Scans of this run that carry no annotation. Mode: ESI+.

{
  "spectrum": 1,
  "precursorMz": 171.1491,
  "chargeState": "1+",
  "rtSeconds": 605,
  "masses": [72.0451,83.0861,89.0715,107.0861,109.1014,153.0910,171.1492],
  "heights": [168,36,408,13,38,13,1000]
}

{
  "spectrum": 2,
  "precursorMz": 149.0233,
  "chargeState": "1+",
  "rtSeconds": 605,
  "masses": [64.9280,105.9543,121.0288,123.9646,124.9681,149.0234],
  "heights": [62,51,122,542,60,1000]
}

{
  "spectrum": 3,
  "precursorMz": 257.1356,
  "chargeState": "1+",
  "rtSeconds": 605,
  "masses": [57.0705,58.0658,71.0863,98.9846,122.9249,137.8590,144.1748,197.1156,238.8814,255.1201,255.2515,257.1357],
  "heights": [18,14,15,18,29,11,28,14,23,21,49,1000]
}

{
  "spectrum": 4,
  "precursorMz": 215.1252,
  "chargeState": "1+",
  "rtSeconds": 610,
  "masses": [53.0394,57.0707,80.9484,88.0762,90.9771,95.0495,111.0442,141.0005,155.0702,158.0271,173.0810,213.1096,213.1456,215.1254],
  "heights": [7,17,207,9,58,18,11,100,22,62,25,32,8,1000]
}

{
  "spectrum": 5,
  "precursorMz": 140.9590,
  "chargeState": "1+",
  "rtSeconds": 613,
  "masses": [60.0452,72.0816,74.0972,96.8906,108.8674,116.9725,118.9676,121.0396,122.0608,124.0875,139.0504,140.9590],
  "heights": [66,36,174,32,32,241,105,212,31,45,134,1000]
}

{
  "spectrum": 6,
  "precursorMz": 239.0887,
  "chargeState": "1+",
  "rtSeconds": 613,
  "masses": [51.9812,57.0705,59.0500,81.0705,89.0604,90.9771,103.0759,104.9928,133.0863,158.1538,191.8793,214.8953,222.9079,237.1108,237.1843,239.0889],
  "heights": [18,23,144,19,132,112,39,39,21,25,18,42,532,16,19,1000]
}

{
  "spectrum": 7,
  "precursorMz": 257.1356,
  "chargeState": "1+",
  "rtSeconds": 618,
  "masses": [56.0273,57.0708,58.0659,60.0247,98.9846,109.1167,110.9868,120.9868,122.9249,123.1167,144.1746,223.1335,239.2348,255.1216,255.2518,257.1359],
  "heights": [9,13,54,9,19,9,11,11,22,11,43,11,9,12,20,1000]
}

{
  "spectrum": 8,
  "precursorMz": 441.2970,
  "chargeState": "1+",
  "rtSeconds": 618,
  "masses": [57.0706,71.0861,89.0602,93.0010,133.0858,165.0582,197.1472,277.1826,315.1566,324.8644,325.8650,332.2810,338.8411,358.8183,372.1661,376.8248,400.8440,421.8150,422.8171,441.2971],
  "heights": [68,153,64,58,38,52,35,85,240,44,60,39,75,36,46,38,169,42,55,1000]
}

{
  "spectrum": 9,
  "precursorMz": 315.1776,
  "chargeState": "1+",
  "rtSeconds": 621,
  "masses": [89.0603,178.9149,256.8899,263.8675,281.9102,313.2342,315.1775],
  "heights": [11,17,14,9,9,38,1000]
}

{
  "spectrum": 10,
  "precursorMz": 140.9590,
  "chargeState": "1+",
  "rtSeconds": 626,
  "masses": [60.0452,72.0815,74.0971,83.0306,116.9722,118.9678,121.0399,124.0871,139.0504,139.0748,140.9590],
  "heights": [32,62,118,25,185,68,157,34,117,28,1000]
}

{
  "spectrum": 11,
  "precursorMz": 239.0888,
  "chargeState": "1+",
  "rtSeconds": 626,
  "masses": [59.0498,89.0602,90.9772,95.0863,104.9927,133.0864,214.8948,222.9079,237.1102,239.0888],
  "heights": [84,105,108,17,34,34,40,438,19,1000]
}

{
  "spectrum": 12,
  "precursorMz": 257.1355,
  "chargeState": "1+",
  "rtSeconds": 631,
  "masses": [57.0706,58.0658,71.0862,81.0702,91.8600,98.9846,122.9247,123.1172,144.1750,171.0635,238.8802,255.1205,255.2511,257.1360],
  "heights": [20,20,27,12,13,22,26,16,47,14,14,23,49,1000]
}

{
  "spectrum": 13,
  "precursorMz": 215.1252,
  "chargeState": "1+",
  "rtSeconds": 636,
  "masses": [53.0392,57.0707,71.0861,80.9485,88.0762,90.9772,95.0497,111.0445,141.0004,155.0706,158.0271,173.0811,213.1101,213.1447,215.1254],
  "heights": [7,18,8,167,10,61,13,12,106,23,75,18,28,9,1000]
}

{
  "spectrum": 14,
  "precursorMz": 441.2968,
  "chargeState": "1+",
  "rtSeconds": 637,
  "masses": [57.0706,59.0723,71.0860,87.0443,89.0602,90.9769,93.0009,121.0322,165.0577,171.0054,227.0952,264.1211,277.1816,309.8911,315.1572,316.8595,372.1660,400.8434,412.9226,421.8178,441.2975],
  "heights": [79,31,52,38,158,40,67,41,66,48,43,35,68,43,248,50,44,150,35,56,1000]
}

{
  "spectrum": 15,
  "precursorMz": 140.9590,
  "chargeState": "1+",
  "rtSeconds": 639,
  "masses": [74.0969,81.0453,113.9646,116.9724,118.9675,121.0398,124.0869,139.0502,140.9589],
  "heights": [128,37,29,292,49,202,42,122,1000]
}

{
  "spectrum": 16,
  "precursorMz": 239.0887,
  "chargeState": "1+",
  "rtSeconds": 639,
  "masses": [59.0499,87.0449,89.0603,90.9770,95.0860,103.0756,104.9924,105.9462,131.1179,191.8790,214.8959,222.9078,239.0886],
  "heights": [120,19,122,107,28,30,99,17,29,26,77,507,1000]
}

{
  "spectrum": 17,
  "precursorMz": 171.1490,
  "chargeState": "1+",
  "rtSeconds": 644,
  "masses": [72.0451,83.0862,89.0715,109.1015,171.1493],
  "heights": [162,39,435,27,1000]
}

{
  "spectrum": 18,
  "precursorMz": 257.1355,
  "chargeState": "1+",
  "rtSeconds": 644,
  "masses": [57.0705,71.0861,92.0250,95.0860,98.9847,100.9886,122.9248,144.1750,165.1728,171.0626,197.1158,238.8832,255.2515,257.1358],
  "heights": [25,13,11,18,22,12,17,27,13,47,20,17,55,1000]
}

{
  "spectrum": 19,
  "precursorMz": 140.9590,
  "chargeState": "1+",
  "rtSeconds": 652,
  "masses": [60.0452,66.0573,69.9177,74.0970,93.8891,95.0858,116.9723,118.9679,119.9110,121.0398,123.0554,124.0875,139.0502,140.9590],
  "heights": [40,26,22,156,25,32,199,97,26,215,28,38,53,1000]
}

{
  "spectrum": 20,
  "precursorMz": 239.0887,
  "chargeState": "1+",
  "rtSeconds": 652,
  "masses": [59.0499,69.0709,70.9870,81.0704,89.0602,90.9773,103.0758,104.9928,119.0860,131.1175,191.8796,214.8954,222.9077,237.1488,239.0872],
  "heights": [146,18,16,18,122,140,22,67,14,22,23,80,437,20,1000]
}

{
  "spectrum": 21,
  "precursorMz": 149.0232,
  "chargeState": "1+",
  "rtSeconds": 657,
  "masses": [64.9279,105.9540,121.0286,123.9646,124.9680,146.9802,149.0234],
  "heights": [62,37,109,562,43,31,1000]
}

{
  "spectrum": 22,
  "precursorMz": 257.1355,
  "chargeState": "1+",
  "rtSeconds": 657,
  "masses": [71.0857,112.1111,120.9876,122.9247,144.1744,171.0626,193.0803,223.1347,238.8828,255.1205,255.2511,257.1360],
  "heights": [12,12,15,18,22,18,11,13,12,49,53,1000]
}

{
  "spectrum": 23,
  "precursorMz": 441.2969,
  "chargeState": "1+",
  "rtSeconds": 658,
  "masses": [50.0644,57.0706,59.0500,71.0861,89.0602,90.9771,93.0009,121.0322,165.0577,271.1210,277.1832,315.1556,325.8647,361.0783,372.1637,382.8349,400.8440,421.8168,422.8172,441.2978],
  "heights": [34,51,52,167,210,75,51,61,67,46,69,214,59,39,45,53,204,137,48,1000]
}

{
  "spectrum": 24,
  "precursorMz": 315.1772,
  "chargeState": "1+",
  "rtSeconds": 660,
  "masses": [89.0603,159.0064,178.9147,281.9094,282.9119,313.1610,313.2344,315.1774],
  "heights": [12,7,10,16,11,40,70,1000]
}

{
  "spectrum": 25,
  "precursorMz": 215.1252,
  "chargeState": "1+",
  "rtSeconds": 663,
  "masses": [57.0706,80.9484,88.0761,90.9771,95.0495,111.0444,141.0005,155.0697,158.0271,173.0810,213.1092,213.1451,215.1253],
  "heights": [13,218,12,76,16,16,85,24,54,27,28,11,1000]
}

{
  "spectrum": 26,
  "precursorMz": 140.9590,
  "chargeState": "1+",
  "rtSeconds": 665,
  "masses": [68.8970,72.0815,74.0971,81.0454,116.9723,116.9800,118.9469,118.9676,121.0402,123.0565,124.0872,139.0504,140.9590],
  "heights": [23,50,209,26,208,27,27,114,190,29,42,120,1000]
}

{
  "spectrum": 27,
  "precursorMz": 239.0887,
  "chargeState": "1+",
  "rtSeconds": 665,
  "masses": [59.0499,63.9377,73.9672,74.0696,79.9589,89.0601,90.9771,95.0862,103.0760,104.9928,158.1537,191.8792,214.8952,222.9079,237.1449,239.0888],
  "heights": [171,18,19,22,19,106,99,41,30,36,22,30,44,533,32,1000]
}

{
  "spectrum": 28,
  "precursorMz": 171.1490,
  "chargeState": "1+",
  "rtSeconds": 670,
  "masses": [72.0451,83.0861,89.0715,109.1015,153.0911,171.1493],
  "heights": [177,38,420,22,22,1000]
}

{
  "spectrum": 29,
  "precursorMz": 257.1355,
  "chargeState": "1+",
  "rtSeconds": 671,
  "masses": [57.0706,109.1004,122.9251,123.0550,140.9604,144.1748,171.0626,197.1153,223.1339,238.8802,255.1209,255.2503,257.1358],
  "heights": [11,10,13,15,13,43,41,12,12,39,46,54,1000]
}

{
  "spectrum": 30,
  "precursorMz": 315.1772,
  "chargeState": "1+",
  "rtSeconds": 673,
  "masses": [103.0391,105.1030,110.1217,178.9149,213.1416,231.9993,251.0552,255.1580,263.9006,281.9099,302.8409,313.1619,313.2004,313.2335,315.1774],
  "heights": [8,7,6,8,6,6,7,7,11,11,7,41,12,71,1000]
}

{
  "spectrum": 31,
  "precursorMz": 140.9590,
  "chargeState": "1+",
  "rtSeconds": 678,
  "masses": [72.0814,72.9786,74.0971,81.0453,116.9721,118.9675,121.0401,124.0867,139.0504,139.1106,140.9591],
  "heights": [36,27,176,28,189,62,189,49,53,29,1000]
}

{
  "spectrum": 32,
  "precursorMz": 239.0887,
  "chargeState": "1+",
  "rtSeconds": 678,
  "masses": [59.0499,63.0204,67.0256,67.0289,89.0601,90.9770,95.0860,103.0757,104.9927,107.0861,133.0859,167.8482,191.8803,214.8951,222.9079,237.1468,239.0888],
  "heights": [134,20,32,76,95,101,24,34,24,20,20,20,23,33,579,28,1000]
}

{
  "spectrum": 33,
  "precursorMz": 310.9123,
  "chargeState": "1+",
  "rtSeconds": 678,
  "masses": [57.0343,59.0500,60.0532,90.9771,101.0601,106.9513,117.0911,222.9075,240.9182,241.9175,242.9154,262.9001,280.9097],
  "heights": [64,880,38,44,90,47,104,208,1000,246,211,50,111]
}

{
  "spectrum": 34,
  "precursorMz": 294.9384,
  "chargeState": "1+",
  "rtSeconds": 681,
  "masses": [59.0500,87.0445,89.0599,90.9772,101.0601,158.9641,293.1722],
  "heights": [146,33,64,1000,557,418,57]
}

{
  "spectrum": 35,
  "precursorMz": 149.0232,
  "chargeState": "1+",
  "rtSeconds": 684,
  "masses": [64.9278,105.9542,121.0287,123.9646,124.9682,146.9804,149.0233],
  "heights": [55,34,121,478,56,25,1000]
}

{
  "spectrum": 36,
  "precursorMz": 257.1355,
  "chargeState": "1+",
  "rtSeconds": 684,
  "masses": [57.0706,66.9531,71.0861,98.9847,122.9249,129.1006,144.1745,171.0633,180.0362,197.1147,238.8822,255.1194,255.2512,257.1359],
  "heights": [15,10,20,14,20,15,25,19,14,15,22,23,62,1000]
}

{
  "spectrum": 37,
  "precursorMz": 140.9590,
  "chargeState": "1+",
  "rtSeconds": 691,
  "masses": [52.9674,60.0451,67.0258,67.0290,74.0971,81.0450,95.0861,96.0815,99.0442,116.9723,118.9672,121.0398,122.0432,124.0867,139.0499,140.9590],
  "heights": [32,28,40,101,265,32,31,40,29,196,44,162,27,55,115,1000]
}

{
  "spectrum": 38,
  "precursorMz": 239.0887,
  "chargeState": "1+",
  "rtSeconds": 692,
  "masses": [59.0500,87.0445,89.0604,90.9771,103.0759,104.9929,151.0744,191.8791,214.8952,222.9076,239.0887],
  "heights": [133,20,148,173,27,30,19,25,32,553,1000]
}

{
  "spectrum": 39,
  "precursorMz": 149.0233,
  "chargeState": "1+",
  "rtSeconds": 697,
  "masses": [64.9279,105.9542,121.0286,123.9646,124.9680,149.0234],
  "heights": [56,26,114,533,34,1000]
}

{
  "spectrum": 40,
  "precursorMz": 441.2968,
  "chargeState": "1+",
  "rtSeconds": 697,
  "masses": [57.0706,71.0862,86.0542,89.0601,90.9771,113.0108,165.0579,171.0062,241.9276,271.1213,277.1830,278.8248,315.1559,316.1609,316.8589,325.8660,379.8203,382.8314,400.8444,441.2980],
  "heights": [47,101,26,118,35,24,40,36,24,29,53,28,221,36,31,51,29,41,51,1000]
}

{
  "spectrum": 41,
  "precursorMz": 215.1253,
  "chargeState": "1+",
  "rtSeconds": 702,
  "masses": [57.0707,80.9484,88.0760,90.9771,95.0494,98.9846,111.0442,141.0005,155.0702,158.0269,173.0811,213.1091,215.1253],
  "heights": [15,193,8,67,12,8,12,85,24,50,25,28,1000]
}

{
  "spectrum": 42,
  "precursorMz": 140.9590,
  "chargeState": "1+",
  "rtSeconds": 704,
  "masses": [53.0442,60.0450,68.0693,74.0972,113.9642,114.0899,116.9718,118.9680,121.0402,124.0867,139.0501,139.0750,140.9590],
  "heights": [25,41,49,255,44,37,264,110,202,28,123,34,1000]
}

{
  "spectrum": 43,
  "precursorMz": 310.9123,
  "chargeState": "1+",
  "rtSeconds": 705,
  "masses": [57.0342,59.0500,101.0600,106.9508,117.0913,222.9074,223.9072,240.9183,241.9178,242.9156,262.9002,280.9106,309.1284],
  "heights": [56,869,88,64,134,239,48,1000,263,192,97,133,45]
}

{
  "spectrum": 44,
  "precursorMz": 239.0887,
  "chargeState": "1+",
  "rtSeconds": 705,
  "masses": [57.0708,59.0499,68.0746,89.0600,90.9771,103.0752,104.9927,131.1179,176.1147,191.8797,208.9211,214.8948,222.9076,237.1473,239.0886],
  "heights": [20,109,17,118,136,15,39,15,17,62,15,61,479,30,1000]
}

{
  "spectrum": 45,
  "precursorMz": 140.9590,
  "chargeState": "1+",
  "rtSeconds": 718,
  "masses": [60.0451,74.0970,81.0452,95.0858,113.9638,116.9723,118.9674,121.0399,124.0872,139.0501,139.0753,140.9590],
  "heights": [31,180,43,39,30,182,93,187,55,88,26,1000]
}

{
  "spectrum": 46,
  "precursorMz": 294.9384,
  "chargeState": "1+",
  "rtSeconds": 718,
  "masses": [59.0499,89.0601,90.9772,101.0602,158.9641],
  "heights": [176,60,1000,533,407]
}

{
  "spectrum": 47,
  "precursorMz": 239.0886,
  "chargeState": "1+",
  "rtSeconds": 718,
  "masses": [57.0706,59.0498,79.9484,81.0706,85.0649,89.0599,90.9772,95.0859,103.0760,104.9929,131.1177,133.0862,191.8793,214.8962,222.9077,239.0887],
  "heights": [25,102,22,32,22,129,167,23,35,34,23,26,44,35,600,1000]
}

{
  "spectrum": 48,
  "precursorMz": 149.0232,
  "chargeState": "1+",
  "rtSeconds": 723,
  "masses": [64.9281,105.9540,121.0286,123.9645,124.9682,146.9804,149.0233],
  "heights": [58,46,112,582,52,18,1000]
}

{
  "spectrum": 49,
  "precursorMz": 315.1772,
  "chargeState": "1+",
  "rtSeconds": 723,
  "masses": [61.0400,102.1151,103.0393,178.9158,199.0597,212.2010,263.9005,281.9108,282.9084,313.1614,313.1992,313.2342,315.1772],
  "heights": [8,6,8,9,9,9,7,8,15,33,7,40,1000]
}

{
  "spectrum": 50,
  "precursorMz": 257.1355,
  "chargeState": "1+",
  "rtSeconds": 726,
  "masses": [57.0707,58.0873,69.8915,71.0860,82.0274,98.9847,122.9248,144.1746,223.1726,235.8522,255.1185,255.2509,257.1357],
  "heights": [12,12,11,22,12,22,12,22,12,11,16,53,1000]
}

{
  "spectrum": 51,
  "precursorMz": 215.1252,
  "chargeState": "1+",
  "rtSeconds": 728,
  "masses": [57.0707,80.9484,88.0760,90.9772,95.0497,111.0441,141.0005,142.0039,155.0702,158.0271,173.0806,213.1098,213.1454,215.1253],
  "heights": [16,183,10,52,19,9,94,8,19,61,23,28,9,1000]
}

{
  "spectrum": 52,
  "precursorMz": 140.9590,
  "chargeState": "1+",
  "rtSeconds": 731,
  "masses": [71.9414,72.0813,74.0970,116.9720,118.9678,121.0323,121.0397,122.0709,124.0873,139.0499,139.1116,140.9590],
  "heights": [24,31,143,243,61,25,194,29,49,62,28,1000]
}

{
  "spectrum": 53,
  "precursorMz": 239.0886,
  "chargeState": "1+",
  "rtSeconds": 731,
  "masses": [59.0498,89.0601,90.9770,95.0861,103.0757,104.9927,133.0851,191.8803,214.8952,222.9079,237.1101,239.0887],
  "heights": [67,95,111,75,30,32,24,22,71,608,30,1000]
}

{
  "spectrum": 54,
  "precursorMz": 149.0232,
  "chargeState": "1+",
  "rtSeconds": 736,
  "masses": [64.9280,67.0278,105.9541,121.0287,123.9645,124.9681,149.0234],
  "heights": [54,30,35,128,517,45,1000]
}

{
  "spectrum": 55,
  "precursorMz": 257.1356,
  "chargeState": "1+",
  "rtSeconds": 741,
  "masses": [57.0707,71.0861,76.8912,98.9845,115.0833,122.9246,144.1744,196.8049,197.1150,238.8813,239.9760,255.1178,255.1565,255.2506,257.1358],
  "heights": [15,21,11,20,11,22,19,12,14,21,11,15,14,52,1000]
}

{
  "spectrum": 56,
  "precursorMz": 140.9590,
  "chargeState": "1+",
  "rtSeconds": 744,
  "masses": [72.0813,74.0969,81.0454,107.0802,116.9722,118.9675,121.0397,124.0871,139.0500,139.0758,140.9590],
  "heights": [31,56,24,22,185,98,197,30,50,29,1000]
}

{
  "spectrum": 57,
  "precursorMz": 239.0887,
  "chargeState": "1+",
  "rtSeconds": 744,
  "masses": [59.0499,81.0702,89.0600,90.9770,103.0758,104.9924,109.1013,131.1181,133.0862,191.8794,206.7732,214.8953,215.9611,222.9077,237.1107,239.0887],
  "heights": [115,16,80,98,36,32,25,38,35,72,22,75,18,526,23,1000]
}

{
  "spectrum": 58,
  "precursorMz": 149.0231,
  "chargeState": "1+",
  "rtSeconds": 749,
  "masses": [64.9279,105.9538,121.0285,123.9645,124.9679,149.0233],
  "heights": [67,48,115,564,37,1000]
}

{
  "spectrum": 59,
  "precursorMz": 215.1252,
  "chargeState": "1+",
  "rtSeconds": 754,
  "masses": [53.0393,57.0707,80.9485,88.0761,90.9772,95.0497,111.0445,141.0005,142.0035,155.0699,157.0261,158.0270,173.0807,213.1092,213.1441,215.1254],
  "heights": [9,15,176,10,56,14,10,94,7,17,11,68,23,27,6,1000]
}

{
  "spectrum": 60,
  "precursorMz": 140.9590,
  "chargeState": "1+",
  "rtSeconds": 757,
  "masses": [68.0449,74.0971,101.9097,113.9642,116.9723,118.9679,121.0398,124.0872,126.0275,139.0500,140.9590],
  "heights": [32,119,21,29,212,84,166,92,24,52,1000]
}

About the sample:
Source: Thalassiosira weissflogii
Instrument: Q Exactive Plus
Material: mannose-rich polymer (slime)
Treatment: hydrogen peroxide hydrolysis (3% H2O2, 50 C, 8 h)
Dataset: Cut slime Mannose partlial hydrolysis 1-10dilution LC-MS HILIC Orbitrap pos+neg MSMStop5
Tags: polysaccharide, mild acid hydrolysis, Mannose, H2O2 hydrolysis
Accession: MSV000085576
